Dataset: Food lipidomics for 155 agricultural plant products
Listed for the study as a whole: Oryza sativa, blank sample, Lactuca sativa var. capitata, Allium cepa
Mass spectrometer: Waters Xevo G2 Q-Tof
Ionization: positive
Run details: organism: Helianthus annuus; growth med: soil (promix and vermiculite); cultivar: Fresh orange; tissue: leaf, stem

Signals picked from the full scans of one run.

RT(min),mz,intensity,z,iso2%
9.31,906.826,5.4e2,-,-
9.31,905.809,6.1e2,-,-
9.31,1035.881,5.6e2,-,-
9.31,1050.913,5.6e2,-,-
9.31,692.636,5.2e2,-,-
9.31,920.843,3.5e2,-,-
9.32,1034.865,1.4e3,-,-
9.32,758.567,5.6e2,-,-
9.32,147.931,1.3e3,-,-
9.32,879.819,1.2e3,-,-
9.32,894.542,6.6e2,-,-
9.32,956.839,6.5e2,-,-
9.33,784.557,3.3e2,-,-
9.33,149.932,8.8e2,-,-
9.33,169.134,8.2e2,-,-
9.33,710.463,3.4e2,-,-
9.33,720.661,3.1e2,-,-
9.33,712.496,7.1e2,-,-
9.33,537.442,6.0e2,-,-
9.34,111.090,5.8e2,-,-
9.34,562.531,4.4e2,-,-
9.34,759.569,3.5e2,-,-
9.35,820.789,6.1e2,-,-
9.35,946.885,3.9e2,-,-
9.35,716.527,9.1e2,-,-
9.35,942.855,7.2e2,1,-
9.35,241.203,5.4e2,-,-
9.35,695.453,4.3e2,-,-
9.35,576.495,3.6e2,-,-
9.35,1389.293,3.6e2,-,-
9.36,712.486,1.0e3,-,-
9.36,546.514,1.0e3,-,-
9.36,1033.881,6.2e2,-,-
9.36,860.794,6.2e2,-,-
9.36,1050.927,4.8e2,-,-
9.36,860.834,4.4e2,-,-
9.36,908.638,4.3e2,-,-
9.36,696.660,3.7e2,-,-
9.36,907.506,3.6e2,-,-
9.36,536.440,8.8e2,-,-
9.36,691.507,8.2e2,-,-
9.36,860.811,6.6e2,1,-
9.36,125.110,4.0e2,-,-
9.37,907.646,3.8e2,-,-
9.37,149.023,6.0e2,-,-
9.37,279.158,4.1e2,-,-
9.37,909.654,6.4e2,1,-
9.37,537.449,5.6e2,-,-
9.37,780.534,3.3e2,-,-
9.38,714.502,1.3e3,-,-
9.38,710.488,4.4e2,-,-
9.38,946.856,4.1e2,-,-
9.38,845.774,3.8e2,-,-
9.38,945.835,3.7e2,-,-
9.38,846.795,3.7e2,-,-
9.39,575.505,4.3e2,-,-
9.39,823.738,3.3e2,-,-
9.39,872.566,6.6e2,-,-
9.39,169.138,6.5e2,-,-
9.39,859.802,5.5e2,-,-
9.39,893.555,5.4e2,-,-
9.39,1034.878,4.7e2,-,-
9.39,909.639,3.3e2,-,-
9.40,713.490,5.8e2,-,-
9.40,735.670,4.1e2,-,-
9.40,844.767,7.1e2,-,-
9.40,713.512,7.1e2,-,-
9.40,866.809,3.5e2,-,-
9.41,688.495,6.8e2,-,-
9.41,129.101,6.0e2,-,-
9.41,844.797,4.8e2,1,-
9.41,708.667,5.0e2,-,-
9.41,689.494,4.9e2,-,-
9.41,893.529,4.0e2,-,-
9.41,395.372,3.2e2,-,-
9.41,392.283,3.2e2,-,-
9.41,823.715,3.1e2,-,-
9.42,536.431,5.3e2,-,-
9.42,872.571,4.5e2,-,-
9.42,410.385,8.6e2,-,-
9.42,696.655,6.9e2,-,-
9.42,872.592,5.4e2,-,-
9.42,167.036,4.4e2,-,-
9.42,945.857,4.3e2,1,-
9.42,1360.290,4.3e2,-,-
9.42,1006.894,3.4e2,-,-
9.42,682.644,6.6e2,1,-
9.42,736.683,5.7e2,-,-
9.42,780.547,3.8e2,-,-
9.43,410.390,7.2e2,-,-
9.43,111.093,5.0e2,-,-
9.43,695.434,4.4e2,-,-
9.43,241.202,3.6e2,-,-
9.43,537.440,7.5e2,-,-
9.43,1359.284,3.7e2,1,-
9.43,697.477,3.6e2,-,-
9.44,167.031,4.4e2,-,-
9.44,859.794,3.6e2,-,-
9.44,695.445,3.6e2,-,-
9.44,171.150,4.3e2,-,-
9.44,872.540,3.5e2,-,-
9.44,971.883,3.4e2,-,-
9.44,846.818,3.2e2,-,-
9.45,981.854,8.6e2,-,-
9.45,972.882,4.9e2,-,-
9.45,758.574,4.4e2,-,-
9.45,562.540,4.1e2,-,-
9.45,392.289,4.1e2,-,-
9.46,691.506,4.9e2,-,-
9.46,695.476,4.2e2,-,-
9.46,190.959,8.3e2,-,-
9.46,992.842,4.9e2,-,-
9.46,118.087,4.7e2,-,-
9.46,980.864,1.2e3,1,21
9.46,871.577,1.1e3,-,-
9.46,892.821,6.8e2,-,-
9.46,972.870,5.0e2,-,-
9.46,125.106,3.5e2,-,-
9.47,871.552,1.2e3,-,-
9.47,932.857,8.6e2,-,-
9.47,169.134,8.3e2,-,-
9.47,830.785,3.2e2,-,-
9.47,690.509,1.4e3,1,-
9.47,188.959,8.4e2,-,-
9.47,149.933,7.2e2,-,-
9.47,696.466,5.0e2,-,-
9.47,695.467,5.0e2,-,-
9.47,716.535,4.9e2,-,-
9.47,688.478,4.4e2,1,-
9.48,149.930,7.2e2,-,-
9.48,819.758,4.6e2,-,-
9.48,861.799,5.5e2,-,-
9.48,171.145,5.3e2,-,-
9.48,696.645,3.4e2,-,-
9.49,688.489,8.9e2,1,-
9.49,758.553,5.1e2,-,-
9.49,575.498,3.4e2,-,-
9.49,871.562,1.0e3,-,-
9.49,694.654,9.1e2,-,-
9.49,872.576,4.8e2,-,-
9.49,820.777,3.8e2,-,-
9.50,930.837,1.0e3,-,-
9.50,969.877,9.2e2,-,-
9.50,861.818,6.6e2,-,-
9.50,111.092,5.2e2,-,-
9.50,537.448,3.5e2,-,-
9.50,338.340,3.3e2,-,-
9.50,710.471,3.2e2,-,-
9.50,907.650,5.9e2,-,-
9.50,547.505,5.2e2,-,-
9.50,910.650,4.6e2,-,-
9.51,859.802,1.4e3,-,-
9.51,129.104,3.9e2,-,-
9.51,888.807,3.5e2,1,-
9.51,169.137,7.8e2,-,-
9.51,819.773,4.7e2,-,-
9.51,715.514,4.2e2,-,-
9.52,909.651,7.5e2,-,-
9.52,980.892,4.4e2,-,-
9.52,908.643,4.2e2,-,-
9.52,167.035,4.7e2,-,-
9.52,782.542,4.3e2,-,-
9.52,784.564,3.7e2,-,-
9.53,1009.893,3.5e2,-,-
9.53,183.146,3.1e2,-,-
9.53,391.287,1.2e3,-,-
9.53,859.778,9.0e2,-,-
9.53,713.494,5.9e2,-,-
9.53,717.445,3.2e2,-,-
9.53,871.575,7.4e2,-,-
9.53,536.439,7.2e2,-,-
9.54,764.792,3.6e2,-,-
9.54,859.809,1.2e3,-,-
9.54,719.439,4.1e2,-,-
9.54,199.170,4.0e2,-,-
9.54,932.861,3.9e2,-,-
9.55,872.564,6.3e2,-,-
9.55,846.819,3.9e2,-,-
9.55,713.473,3.4e2,-,-
9.55,169.133,7.2e2,-,-
9.55,1390.282,5.7e2,-,-
9.56,147.932,9.1e2,-,-
9.56,818.758,8.1e2,-,-
9.56,716.516,5.5e2,-,-
9.56,999.917,5.0e2,-,-
9.56,895.540,3.5e2,-,-
9.56,717.503,3.6e2,-,-
9.56,818.795,3.3e2,-,-
9.57,930.832,1.1e3,-,-
9.57,857.736,5.6e2,-,-
9.57,536.434,8.6e2,1,-
9.57,893.543,8.2e2,1,-
9.57,871.564,7.9e2,-,-
9.57,857.723,5.7e2,-,-
9.58,714.501,1.0e3,-,-
9.58,158.153,3.9e2,-,-
9.58,907.529,3.7e2,1,-
9.58,118.083,8.6e2,-,-
9.58,129.101,4.1e2,-,-
9.59,149.023,1.3e3,-,-
9.59,118.088,4.0e2,-,-
9.59,207.159,7.4e2,-,-
9.59,392.283,5.8e2,-,-
9.59,688.496,3.7e2,-,-
9.59,673.486,3.3e2,-,-
9.60,690.512,1.3e3,-,-
9.60,170.128,1.2e3,-,-
9.60,712.475,9.3e2,-,-
9.60,871.602,4.5e2,-,-
9.60,818.775,4.8e2,-,-
9.60,713.503,4.7e2,-,-
9.60,149.929,1.2e3,-,-
9.60,997.897,5.2e2,-,-
9.60,782.569,3.4e2,-,-
9.61,998.904,7.1e2,-,-
9.61,695.455,4.0e2,-,-
9.61,856.807,4.9e2,-,-
9.61,689.491,4.0e2,-,-
9.62,690.499,1.2e3,-,-
9.62,758.568,4.6e2,-,-
9.62,872.555,4.6e2,-,-
9.62,125.105,4.1e2,-,-
9.62,959.883,3.3e2,-,-
9.62,1366.392,3.3e2,-,-
9.62,997.875,5.6e2,-,-
9.62,919.866,3.4e2,-,-
9.63,872.582,6.2e2,-,-
9.63,716.515,4.7e2,-,-
9.63,1022.912,4.1e2,-,-
9.63,999.895,3.5e2,-,-
9.63,714.509,8.9e2,-,-
9.63,190.962,3.6e2,-,-
9.64,717.441,8.3e2,-,-
9.64,1390.306,5.0e2,-,-
9.64,111.091,4.3e2,-,-
9.64,545.520,4.9e2,-,-
9.64,125.108,3.6e2,-,-
9.64,782.539,3.1e2,-,-
9.64,713.490,3.5e2,-,-
9.64,716.490,3.4e2,-,-
9.64,155.122,3.2e2,-,-
9.65,169.135,8.0e2,-,-
9.65,167.034,5.4e2,-,-
9.65,758.580,4.7e2,-,-
9.65,114.091,4.2e2,-,-
9.66,856.820,3.7e2,-,-
9.66,279.162,3.7e2,-,-
9.66,171.136,3.7e2,-,-
9.67,190.956,6.3e2,-,-
9.67,207.156,3.8e2,-,-
9.67,155.116,3.4e2,-,-
9.67,747.607,7.3e2,-,-
9.67,895.535,4.5e2,-,-
9.67,1137.974,3.3e2,-,-
9.67,894.527,3.3e2,-,-
9.67,147.934,7.3e2,-,-
9.67,892.544,3.4e2,-,-
9.68,688.499,4.9e2,-,-
9.69,1063.915,1.2e3,-,-
9.69,1136.935,3.2e2,-,-
9.69,1050.920,3.1e2,-,-
9.70,880.828,7.5e2,-,-
9.70,1046.888,5.0e2,-,-
9.70,537.438,5.0e2,-,-
9.70,758.568,4.7e2,-,-
9.70,713.492,4.5e2,-,-
9.71,139.122,4.9e2,-,-
9.71,171.149,3.4e2,-,-
9.72,1063.878,6.8e2,-,-
9.72,1048.910,5.9e2,1,-
9.73,1111.745,9.7e2,-,-
9.73,1109.731,5.4e2,1,-
9.73,713.500,4.2e2,-,-
9.73,1110.758,3.7e2,-,-
9.73,1137.929,3.4e2,-,-
9.73,392.291,3.2e2,-,-
9.74,909.819,8.0e2,-,-
9.74,1025.821,5.2e2,1,93
9.74,1090.902,3.1e2,-,-
9.75,1023.883,1.4e3,-,-
9.75,1061.868,1.0e3,-,-
9.75,1064.881,7.1e2,-,-
9.75,1048.890,6.7e2,1,-
9.75,1046.873,5.8e2,-,-
9.75,1063.930,5.1e2,-,-
9.76,747.620,6.4e2,-,-
9.76,871.603,5.6e2,-,-
9.76,872.565,5.4e2,-,-
9.76,1112.760,4.5e2,-,-
9.76,1136.969,4.2e2,-,-
9.76,167.035,3.3e2,-,-
9.76,1109.709,3.2e2,-,-
9.77,984.894,7.5e2,1,-
9.78,536.446,5.6e2,-,-
9.78,241.201,4.2e2,-,-
9.78,1090.926,4.2e2,-,-
9.78,1025.913,3.9e2,-,-
9.78,906.848,3.8e2,-,-
9.78,1047.897,3.4e2,-,-
9.79,391.288,1.1e3,-,-
9.79,190.961,9.3e2,-,-
9.79,128.107,5.9e2,-,-
9.79,536.436,5.6e2,-,-
9.79,392.285,4.2e2,-,-
9.79,689.498,3.1e2,-,-
9.80,894.542,4.4e2,-,-
9.81,971.838,5.2e2,-,-
9.81,688.481,4.4e2,-,-
9.81,639.681,8.9e2,-,-
9.81,621.651,6.0e2,-,-
9.81,984.879,4.1e2,-,-
9.81,125.111,4.9e2,-,-
9.81,933.844,3.2e2,-,-
9.82,970.881,6.7e2,-,-
9.82,1109.728,3.1e2,-,-
9.83,188.960,7.7e2,-,-
9.83,1061.889,5.9e2,-,-
9.83,691.504,5.5e2,-,-
9.83,944.863,4.2e2,-,-
9.83,872.621,3.6e2,-,-
9.83,338.332,3.1e2,-,-
9.83,638.680,1.2e3,-,-
9.83,893.530,6.6e2,-,-
9.83,190.957,5.3e2,-,-
9.83,183.153,4.0e2,-,-
9.83,783.564,3.9e2,-,-
9.84,169.135,6.1e2,-,-
9.84,716.513,7.2e2,-,-
9.84,715.479,3.8e2,-,-
9.84,118.089,3.5e2,-,-
9.85,171.136,4.9e2,-,-
9.85,713.496,3.4e2,-,-
9.85,714.500,1.3e3,-,-
9.85,536.426,8.0e2,-,-
9.85,1061.903,4.0e2,-,-
9.85,171.148,3.1e2,-,-
9.86,397.368,3.3e2,-,-
9.87,846.799,3.8e2,-,-
9.88,279.154,7.5e2,-,-
9.88,1022.889,4.5e2,-,-
9.88,971.865,3.6e2,-,-
9.88,690.506,1.1e3,-,-
9.89,190.957,8.9e2,-,-
9.89,536.438,7.1e2,-,-
9.89,118.089,4.1e2,-,-
9.89,397.382,6.2e2,-,-
9.89,894.851,3.4e2,1,-
9.90,758.560,4.8e2,-,-
9.90,114.092,3.3e2,-,-
9.91,933.852,1.0e3,1,18
9.91,712.478,6.7e2,-,-
9.91,139.124,4.5e2,-,-
9.91,697.466,3.4e2,-,-
9.91,147.934,1.1e3,-,-
9.91,190.962,7.1e2,-,-
9.91,392.287,4.6e2,-,-
9.91,756.549,3.1e2,-,-
9.92,959.892,1.2e3,-,-
9.92,947.677,4.8e2,-,-
9.92,279.157,4.3e2,-,-
9.92,859.808,1.3e3,1,-
9.92,338.342,3.4e2,-,-
9.92,690.499,1.3e3,-,-
9.92,949.678,3.5e2,-,-
9.92,717.449,3.4e2,-,-
9.93,695.459,5.1e2,-,-
9.93,894.528,4.2e2,1,-
9.93,169.129,3.3e2,-,-
9.93,871.566,8.5e2,-,-
9.94,872.567,1.1e3,-,-
9.94,129.106,4.6e2,-,-
9.94,171.149,4.4e2,-,-
9.94,860.795,3.8e2,-,-
9.95,959.879,1.1e3,-,-
9.95,1008.870,3.6e2,-,-
9.95,695.471,3.4e2,-,-
9.95,536.420,6.3e2,-,-
9.95,715.492,5.3e2,-,-
9.96,170.134,9.0e2,-,-
9.96,111.094,5.5e2,-,-
9.96,960.870,3.6e2,-,-
9.96,575.500,3.2e2,-,-
9.97,758.571,3.7e2,-,-
9.97,149.926,5.2e2,-,-
9.97,111.091,3.6e2,-,-
9.97,713.499,3.5e2,-,-
9.98,871.588,6.0e2,-,-
9.99,673.487,4.7e2,-,-
9.99,576.489,4.5e2,-,-
9.99,859.796,4.0e2,-,-
9.99,139.128,3.3e2,-,-
9.99,712.483,1.2e3,-,-
9.99,149.934,1.0e3,-,-
9.99,894.531,4.0e2,-,-
9.99,872.560,5.2e2,-,-
10.00,871.571,1.2e3,-,-
10.00,188.960,8.3e2,-,-
10.00,545.508,7.1e2,-,-
10.00,171.153,5.0e2,-,-
10.00,996.866,3.7e2,-,-
